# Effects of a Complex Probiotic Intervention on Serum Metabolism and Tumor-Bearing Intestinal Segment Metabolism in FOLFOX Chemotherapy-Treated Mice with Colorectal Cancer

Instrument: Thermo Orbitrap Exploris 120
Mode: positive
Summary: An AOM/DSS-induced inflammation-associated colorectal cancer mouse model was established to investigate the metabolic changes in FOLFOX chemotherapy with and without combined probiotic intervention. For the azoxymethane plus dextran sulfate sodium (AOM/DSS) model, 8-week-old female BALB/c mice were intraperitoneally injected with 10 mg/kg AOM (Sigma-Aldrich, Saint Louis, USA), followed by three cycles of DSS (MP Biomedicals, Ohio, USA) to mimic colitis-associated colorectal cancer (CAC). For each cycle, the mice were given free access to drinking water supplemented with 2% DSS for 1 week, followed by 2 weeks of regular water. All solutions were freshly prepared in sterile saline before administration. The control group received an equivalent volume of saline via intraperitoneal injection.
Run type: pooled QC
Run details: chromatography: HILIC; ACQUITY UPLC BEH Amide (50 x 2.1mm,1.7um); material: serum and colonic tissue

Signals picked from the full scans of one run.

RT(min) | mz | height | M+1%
0.61 | 88.503 | 6.9e5 | -
0.61 | 189.894 | 6.0e5 | -
0.61 | 81.395 | 5.7e5 | -
0.61 | 190.018 | 5.6e5 | -
0.62 | 769.553 | 3.4e6 | -
0.62 | 748.583 | 3.4e6 | 62
0.62 | 81.731 | 2.8e6 | -
0.62 | 702.539 | 1.6e6 | -
0.62 | 700.526 | 1.6e6 | -
0.62 | 770.061 | 1.5e6 | -
0.62 | 740.519 | 1.3e6 | -
0.62 | 743.543 | 1.0e6 | -
0.62 | 716.557 | 9.0e5 | -
0.62 | 81.842 | 6.5e5 | -
0.62 | 777.580 | 6.0e5 | -
0.63 | 720.553 | 2.7e6 | 39
0.63 | 74.060 | 1.3e6 | -
0.63 | 652.407 | 1.2e6 | -
0.63 | 372.243 | 8.0e5 | -
0.64 | 706.536 | 2.8e6 | 59
0.64 | 730.575 | 2.4e6 | 37
0.64 | 778.049 | 8.6e5 | -
0.64 | 86.096 | 7.4e5 | -
0.65 | 86.060 | 2.0e6 | -
0.65 | 716.522 | 2.0e6 | 51
0.65 | 718.537 | 1.8e6 | 34
0.65 | 750.602 | 1.8e6 | 49
0.65 | 428.778 | 1.3e6 | -
0.65 | 398.761 | 1.1e6 | 67
0.65 | 742.536 | 1.1e6 | -
0.65 | 83.060 | 7.0e5 | -
0.65 | 279.159 | 5.9e5 | -
0.65 | 333.206 | 5.6e5 | -
0.65 | 109.532 | 4.0e5 | -
0.65 | 429.373 | 4.0e5 | -
0.65 | 270.315 | 3.8e5 | -
0.65 | 453.209 | 3.5e5 | -
0.65 | 78.175 | 3.1e5 | -
0.67 | 266.186 | 1.3e6 | -
0.67 | 826.596 | 7.6e5 | 53
0.67 | 538.034 | 5.4e5 | -
0.67 | 529.529 | 4.9e5 | -
0.67 | 358.228 | 4.0e5 | -
0.67 | 689.559 | 3.7e5 | -
0.67 | 503.315 | 3.5e5 | -
0.67 | 497.235 | 3.1e5 | -
0.67 | 570.457 | 2.9e5 | -
0.67 | 817.648 | 2.7e5 | -
0.67 | 412.777 | 2.5e5 | -
0.67 | 338.341 | 2.2e5 | -
0.67 | 90.410 | 1.3e5 | -
0.68 | 86.060 | 2.6e6 | -
0.68 | 150.058 | 2.2e6 | 10
0.68 | 836.547 | 1.8e6 | 57
0.68 | 774.563 | 9.8e5 | -
0.68 | 731.610 | 7.8e5 | -
0.68 | 309.109 | 6.8e5 | -
0.68 | 864.573 | 6.4e5 | 45
0.68 | 258.279 | 5.4e5 | -
0.68 | 848.557 | 5.1e5 | 49
0.68 | 573.554 | 4.9e5 | -
0.68 | 881.505 | 4.0e5 | 48
0.68 | 799.670 | 3.5e5 | -
0.68 | 868.639 | 3.3e5 | -
0.68 | 872.558 | 3.2e5 | -
0.68 | 241.093 | 3.0e5 | -
0.68 | 172.040 | 2.8e5 | -
0.68 | 856.581 | 2.7e5 | -
0.68 | 104.071 | 1.6e5 | -
0.68 | 288.253 | 1.6e5 | -
0.68 | 162.055 | 1.5e5 | -
0.69 | 274.274 | 1.8e6 | 17
0.69 | 212.118 | 1.6e6 | 18
0.69 | 826.561 | 5.8e5 | -
0.69 | 780.588 | 5.4e5 | -
0.69 | 242.284 | 4.5e5 | -
0.69 | 842.624 | 3.9e5 | 49
0.69 | 773.528 | 3.7e5 | -
0.69 | 617.585 | 3.0e5 | -
0.69 | 331.190 | 2.9e5 | -
0.69 | 795.070 | 2.1e5 | -
0.69 | 200.034 | 2.1e5 | -
0.69 | 796.076 | 2.0e5 | -
0.69 | 883.517 | 1.9e5 | -
0.70 | 169.076 | 3.0e6 | 16
0.70 | 173.071 | 2.4e6 | 12
0.70 | 802.592 | 1.1e6 | 51
0.70 | 279.083 | 6.8e5 | -
0.70 | 158.060 | 6.5e5 | -
0.70 | 252.126 | 5.3e5 | -
0.70 | 244.263 | 3.5e5 | -
0.70 | 97.076 | 2.6e5 | -
0.70 | 421.259 | 2.3e5 | -
0.70 | 867.540 | 1.4e5 | -
0.71 | 272.185 | 6.0e5 | -
0.71 | 99.055 | 5.5e5 | -
0.71 | 113.071 | 4.6e5 | -
0.71 | 172.087 | 4.3e5 | -
0.71 | 318.300 | 3.9e5 | -
0.71 | 628.194 | 3.4e5 | 43
